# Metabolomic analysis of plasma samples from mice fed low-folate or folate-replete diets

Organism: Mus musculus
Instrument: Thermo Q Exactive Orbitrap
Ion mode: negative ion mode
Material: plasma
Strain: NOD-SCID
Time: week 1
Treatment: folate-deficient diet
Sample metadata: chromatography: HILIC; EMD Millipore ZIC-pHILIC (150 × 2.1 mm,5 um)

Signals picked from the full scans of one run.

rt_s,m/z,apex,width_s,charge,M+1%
694,554.139,5.4e4,12,-,-
696,303.084,2.8e5,11,1,13
696,246.063,5.0e4,12,-,-
696,203.057,4.7e4,19,-,-
696,859.540,4.2e4,65,-,-
696,167.108,4.0e4,154,-,-
697,90.019,1.7e5,24,-,-
697,226.942,1.6e5,12,-,-
697,366.938,6.1e4,12,-,-
697,372.067,6.1e4,14,-,-
697,386.183,3.4e4,69,-,-
697,215.093,3.3e4,78,-,-
697,155.072,3.2e4,79,-,-
697,213.008,3.2e4,21,-,-
698,275.089,2.3e5,9,1,10
698,288.960,6.1e4,9,-,-
699,367.029,4.2e4,9,-,-
699,135.012,3.3e4,20,-,-
700,302.148,3.4e5,12,1,12
700,296.123,6.9e4,12,-,-
700,390.042,5.5e4,11,-,-
700,394.101,3.7e4,11,-,-
701,221.155,4.7e4,82,-,-
703,372.119,5.5e4,10,-,-
704,351.058,2.9e5,12,1,16
704,310.903,7.8e4,50,-,-
704,125.025,5.7e4,31,-,-
704,98.398,5.5e4,49,-,-
704,286.913,5.0e4,58,-,-
704,381.204,3.9e4,89,-,-
705,105.936,2.1e5,210,-,-
705,154.063,9.7e4,64,-,-
705,857.525,6.4e4,68,-,-
706,330.961,2.2e5,12,-,-
706,224.916,7.0e4,46,-,-
706,271.058,5.1e4,10,-,-
706,149.003,3.9e4,10,-,-
707,96.978,1.6e5,81,-,-
707,292.892,1.3e5,51,-,-
707,251.987,1.3e5,11,-,-
